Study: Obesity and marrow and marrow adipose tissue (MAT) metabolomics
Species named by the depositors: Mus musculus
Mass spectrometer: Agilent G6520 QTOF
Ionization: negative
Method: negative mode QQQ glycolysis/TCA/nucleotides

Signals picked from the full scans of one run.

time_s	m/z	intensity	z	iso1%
11	325.188	8.8e2	-	-
12	341.038	8.8e2	-	-
13	635.358	6.8e2	-	-
15	331.925	7.2e2	-	-
16	116.931	9.1e2	-	-
16	195.907	8.7e2	-	-
16	191.023	8.1e2	-	-
16	136.935	7.4e2	-	-
16	177.903	6.8e2	-	-
18	274.880	6.7e2	-	-
19	332.922	9.4e2	-	-
19	388.138	7.5e2	-	-
19	318.067	7.5e2	-	-
21	209.069	9.4e2	-	-
21	270.901	7.0e2	-	-
21	136.937	6.7e2	-	-
22	275.110	9.1e2	-	-
23	330.975	1.3e3	-	-
23	529.294	7.3e2	-	-
23	260.923	7.0e2	-	-
24	489.282	1.0e3	1	47
25	326.024	8.5e2	-	-
26	388.138	7.4e2	-	-
27	529.286	6.8e2	-	-
28	501.267	9.3e2	-	-
29	276.056	1.2e3	-	-
29	503.272	9.4e2	-	-
29	389.120	8.0e2	-	-
30	290.908	1.1e3	-	-
31	347.089	1.1e3	-	-
31	396.869	1.0e3	-	-
31	250.039	1.0e3	-	-
31	234.996	7.5e2	-	-
33	330.979	1.1e3	-	-
33	250.984	1.1e3	-	-
34	209.067	1.0e3	-	-
35	177.041	1.1e3	-	-
35	461.270	1.1e3	-	-
35	421.225	9.1e2	-	-
35	529.293	8.3e2	-	-
36	513.297	7.2e2	-	-
37	293.179	6.7e2	-	-
37	370.875	6.6e2	-	-
40	313.911	1.0e3	-	-
41	337.902	1.1e3	-	-
41	489.278	1.0e3	-	-
41	269.252	7.0e2	-	-
41	291.097	7.0e2	-	-
42	253.022	1.0e3	-	-
43	341.035	1.1e3	-	-
43	365.891	8.2e2	-	-
44	347.094	9.3e2	-	-
44	270.901	9.2e2	-	-
44	529.291	8.4e2	-	-
44	338.899	7.9e2	-	-
45	212.934	1.2e3	-	-
45	280.984	1.1e3	-	-
46	325.185	1.2e3	-	-
46	388.135	9.1e2	-	-
46	262.067	7.2e2	-	-
47	263.057	1.2e3	-	-
47	250.984	1.1e3	-	-
47	389.125	1.0e3	-	-
47	297.027	8.9e2	-	-
47	331.096	8.5e2	-	-
47	255.826	7.3e2	-	-
48	515.283	8.0e2	-	-
48	365.033	7.6e2	-	-
49	488.277	8.5e2	-	-
51	396.871	9.5e2	-	-
51	365.896	7.2e2	-	-
52	332.919	1.2e3	-	-
53	365.892	7.8e2	-	-
53	269.253	7.7e2	-	-
53	331.922	7.1e2	-	-
53	303.233	6.9e2	-	-
54	501.267	8.9e2	-	-
54	488.267	7.5e2	-	-
55	262.071	8.3e2	-	-
55	128.033	7.4e2	-	-
55	389.022	6.9e2	-	-
56	472.248	7.7e2	-	-
56	293.180	7.1e2	-	-
56	276.934	6.9e2	-	-
57	259.924	9.9e2	-	-
58	335.905	1.0e3	-	-
58	461.274	9.0e2	-	-
58	317.093	7.4e2	-	-
58	346.879	7.0e2	-	-
59	250.981	1.3e3	-	-
59	253.018	1.1e3	-	-
60	171.140	1.0e3	-	-
60	331.103	9.1e2	-	-
61	347.090	1.0e3	-	-
61	251.037	6.8e2	-	-
62	313.914	1.1e3	-	-
62	297.030	1.0e3	-	-
62	241.219	9.5e2	-	-
62	326.027	8.0e2	-	-
63	325.187	9.4e2	-	-
64	212.930	1.0e3	-	-
64	291.105	7.2e2	-	-
64	211.063	7.1e2	-	-
66	177.040	1.1e3	-	-
66	313.909	1.0e3	-	-
67	209.068	1.1e3	-	-
67	272.888	8.4e2	-	-
68	311.171	1.2e3	-	-
68	259.923	9.6e2	-	-
70	330.091	8.1e2	-	-
70	199.172	7.0e2	-	-
71	290.911	1.2e3	-	-
71	164.839	1.1e3	-	-
71	396.868	1.1e3	-	-
71	136.938	7.8e2	-	-
72	275.104	1.1e3	-	-
72	253.016	9.3e2	-	-
72	299.203	8.2e2	-	-
72	291.101	6.7e2	-	-
73	209.066	1.1e3	-	-
74	444.975	8.5e2	-	-
74	326.024	8.1e2	-	-
75	275.110	1.1e3	-	-
76	317.096	8.8e2	-	-
76	269.251	8.7e2	-	-
85	250.984	1.2e3	-	-
85	209.071	9.8e2	-	-
86	276.933	7.6e2	-	-
87	472.247	7.6e2	-	-
87	291.106	7.0e2	-	-
87	445.231	6.7e2	-	-
89	304.068	7.6e2	-	-
90	297.029	7.3e2	-	-
91	289.909	1.2e3	-	-
92	250.043	1.3e3	-	-
93	293.181	8.0e2	-	-
93	501.268	6.8e2	-	-
94	253.019	1.2e3	-	-
94	313.913	7.9e2	-	-
96	389.021	6.7e2	-	-
99	195.036	7.3e2	-	-
101	304.068	7.0e2	-	-
105	331.104	7.8e2	-	-
108	270.904	8.9e2	-	-
109	177.042	1.2e3	-	-
110	331.101	7.5e2	-	-
112	503.278	8.9e2	-	-
113	488.274	7.1e2	-	-
113	501.261	7.1e2	-	-
113	415.176	7.0e2	-	-
114	421.229	1.1e3	-	-
114	389.125	9.0e2	-	-
114	280.984	8.9e2	-	-
114	472.249	8.4e2	-	-
114	794.955	7.2e2	-	-
116	430.977	9.7e2	-	-
118	263.059	1.2e3	-	-
118	136.937	7.3e2	-	-
119	212.932	1.1e3	-	-
119	331.095	1.0e3	-	-
119	365.893	8.7e2	-	-
119	502.260	7.9e2	-	-
120	227.204	1.2e3	-	-
120	209.068	1.2e3	-	-
120	415.183	7.5e2	-	-
121	280.987	1.0e3	-	-
121	262.071	7.6e2	-	-
122	326.026	1.1e3	-	-
122	501.267	8.5e2	-	-
123	281.251	1.1e3	-	-
123	396.864	9.7e2	-	-
123	513.294	7.1e2	-	-
124	444.978	7.5e2	-	-
124	365.033	7.4e2	-	-
125	198.957	7.8e2	-	-
126	193.058	1.0e3	-	-
127	276.935	7.7e2	-	-
127	261.132	6.9e2	-	-
128	529.291	7.7e2	-	-
128	480.972	6.7e2	-	-
129	515.289	8.1e2	-	-
129	415.180	7.0e2	-	-
129	329.927	6.7e2	-	-
129	713.474	6.7e2	-	-
130	290.908	1.2e3	-	-
130	503.277	8.0e2	-	-
131	304.066	9.7e2	-	-
131	461.272	8.8e2	-	-
133	195.034	8.1e2	-	-
135	313.911	1.2e3	-	-
137	529.292	8.3e2	-	-
139	331.098	1.2e3	-	-
139	326.022	1.1e3	-	-
140	291.102	8.8e2	-	-
140	276.934	8.7e2	-	-
141	257.929	1.2e3	-	-
142	180.992	1.2e3	-	-
142	488.291	8.9e2	-	-
142	253.017	8.8e2	-	-
143	259.924	1.0e3	-	-
144	335.906	9.2e2	-	-
144	394.980	6.7e2	-	-
145	347.092	1.3e3	-	-
145	317.097	9.6e2	-	-
146	332.922	8.9e2	-	-
146	517.282	6.9e2	-	-
147	209.070	1.1e3	-	-
147	388.135	1.1e3	-	-
147	304.066	1.1e3	-	-
147	503.278	9.9e2	-	-
147	269.250	7.7e2	-	-
148	331.923	7.0e2	-	-
148	297.156	6.7e2	-	-
149	489.284	8.9e2	-	-
149	502.255	7.3e2	-	-
150	290.913	1.1e3	-	-
150	195.037	8.7e2	-	-
151	331.100	1.2e3	-	-
151	389.123	1.1e3	-	-
151	488.280	6.8e2	-	-
152	177.042	1.0e3	-	-
152	257.927	9.3e2	-	-
153	299.205	9.8e2	-	-
154	250.041	1.2e3	-	-
154	209.067	9.9e2	-	-
154	337.902	9.6e2	-	-
154	332.918	7.2e2	-	-
156	276.937	7.4e2	-	-
156	290.069	7.2e2	-	-
157	470.257	1.1e3	-	-
157	289.091	6.7e2	-	-
158	461.269	8.2e2	-	-
158	291.102	6.8e2	-	-
158	527.280	6.7e2	-	-
159	403.000	8.7e2	-	-
160	624.324	7.4e2	-	-
162	529.286	9.4e2	-	-
163	253.220	1.0e3	-	-
163	515.282	6.9e2	-	-
164	253.023	1.1e3	-	-
165	389.118	7.1e2	-	-
168	209.065	8.5e2	-	-
168	270.902	7.6e2	-	-
168	141.020	7.0e2	-	-
169	372.139	8.1e2	-	-
169	318.066	7.8e2	-	-
170	293.180	8.4e2	-	-
170	195.037	8.2e2	-	-
171	212.979	8.7e2	-	-
172	430.975	7.1e2	-	-
174	461.272	8.4e2	-	-
174	293.182	6.9e2	-	-
175	388.136	1.1e3	-	-
176	260.923	6.7e2	-	-
177	253.018	1.0e3	-	-
177	587.354	8.0e2	-	-
178	209.070	1.0e3	-	-
179	290.909	1.1e3	-	-
179	340.039	7.7e2	-	-
181	301.220	1.2e3	-	-
182	325.184	9.9e2	-	-
182	195.037	6.9e2	-	-
183	389.022	7.5e2	-	-
184	326.024	1.3e3	-	-
184	389.124	9.1e2	-	-
184	502.256	8.2e2	-	-
187	211.063	6.7e2	-	-
189	177.040	1.3e3	-	-
189	513.297	6.8e2	-	-
190	370.872	8.1e2	-	-
192	275.106	1.0e3	-	-
192	276.934	8.8e2	-	-
193	297.031	1.2e3	-	-
194	325.188	1.3e3	-	-
194	317.092	8.6e2	-	-
194	195.035	8.2e2	-	-
195	128.035	1.2e3	-	-
196	199.171	6.8e2	-	-
197	335.906	1.0e3	-	-
198	332.917	9.5e2	-	-
199	253.021	9.7e2	-	-
199	389.020	6.7e2	-	-
200	394.980	9.7e2	-	-
200	587.354	8.0e2	-	-
200	538.961	7.1e2	-	-
201	230.989	1.1e3	-	-
201	318.065	8.1e2	-	-
201	488.272	7.2e2	-	-
202	372.138	9.1e2	-	-
203	331.098	9.3e2	-	-
203	291.103	8.2e2	-	-
204	171.140	1.1e3	-	-
204	338.900	7.2e2	-	-
204	253.217	7.0e2	-	-
205	280.987	1.1e3	-	-
205	337.901	9.4e2	-	-
207	389.124	8.4e2	-	-
207	374.142	6.7e2	-	-
207	329.927	6.6e2	-	-
208	276.935	8.2e2	-	-
209	272.888	9.9e2	-	-
210	309.107	6.9e2	-	-
210	515.287	6.8e2	-	-
213	470.258	9.3e2	-	-
213	269.249	8.3e2	-	-
214	262.067	9.1e2	-	-
214	346.097	6.9e2	-	-
214	330.088	6.7e2	-	-
214	211.064	7.0e2	-	-
215	317.096	8.7e2	-	-
215	389.122	8.3e2	-	-
216	396.866	1.1e3	-	-
217	472.250	6.9e2	-	-
218	250.981	1.1e3	-	-
219	195.038	8.6e2	-	-
221	389.127	8.1e2	-	-
222	259.923	1.1e3	-	-
222	326.028	9.4e2	-	-
222	331.098	9.0e2	-	-
223	311.911	1.2e3	-	-
223	317.095	6.6e2	-	-
225	269.252	1.1e3	-	-
226	230.990	9.5e2	-	-
227	515.285	7.6e2	-	-
228	262.068	7.8e2	-	-
228	370.873	7.0e2	-	-
229	332.920	1.1e3	-	-
230	291.098	7.1e2	-	-
232	230.988	1.0e3	-	-
233	209.068	1.2e3	-	-
233	513.288	6.8e2	-	-
234	293.894	7.3e2	-	-
235	470.260	7.2e2	-	-
236	212.934	1.1e3	-	-
238	311.908	1.1e3	-	-
238	417.183	6.9e2	-	-
239	257.928	1.2e3	-	-
239	265.150	8.9e2	-	-
239	195.037	8.2e2	-	-
239	330.085	7.0e2	-	-
240	331.103	1.0e3	-	-
242	253.220	8.9e2	-	-
242	262.064	6.7e2	-	-
244	143.109	7.0e2	-	-
244	136.936	6.8e2	-	-
244	331.922	6.8e2	-	-
245	180.992	1.2e3	-	-
246	388.138	9.3e2	-	-
246	370.870	8.5e2	-	-
248	461.271	8.0e2	-	-
249	415.182	7.9e2	-	-
249	502.260	7.1e2	-	-
251	501.266	9.7e2	-	-
251	276.934	8.9e2	-	-
253	250.040	1.1e3	-	-
253	304.066	1.0e3	-	-
254	291.101	7.3e2	-	-
254	269.249	6.8e2	-	-
255	489.279	1.0e3	-	-
255	389.123	9.5e2	-	-
255	346.096	7.5e2	-	-
256	304.065	1.1e3	-	-
257	195.036	9.3e2	-	-
257	198.956	9.1e2	-	-
257	515.282	8.9e2	-	-
258	235.925	6.7e2	-	-
259	253.016	1.2e3	-	-
260	177.043	1.2e3	-	-
260	388.134	1.1e3	-	-
260	263.056	1.0e3	-	-
261	331.100	1.2e3	-	-
261	272.884	7.8e2	-	-
262	326.023	1.1e3	-	-
262	275.108	1.0e3	-	-
262	318.065	6.9e2	-	-
263	502.260	7.5e2	-	-
263	445.237	7.1e2	-	-
263	211.065	7.0e2	-	-
264	503.274	1.1e3	-	-
264	486.254	9.2e2	-	-
264	444.976	7.1e2	-	-
265	335.904	8.4e2	-	-
266	389.123	1.3e3	-	-
266	272.890	7.9e2	-	-
266	340.041	7.7e2	-	-
266	444.243	6.9e2	-	-
266	346.881	6.8e2	-	-
267	365.892	8.1e2	-	-
267	527.282	6.9e2	-	-
268	430.977	8.2e2	-	-
269	262.069	8.6e2	-	-
270	325.186	1.2e3	-	-
270	472.249	8.1e2	-	-
271	489.280	1.1e3	-	-
272	388.133	1.1e3	-	-
272	290.908	1.0e3	-	-
272	299.203	8.2e2	-	-
274	317.096	1.1e3	-	-
274	332.920	9.9e2	-	-
275	529.290	8.8e2	-	-
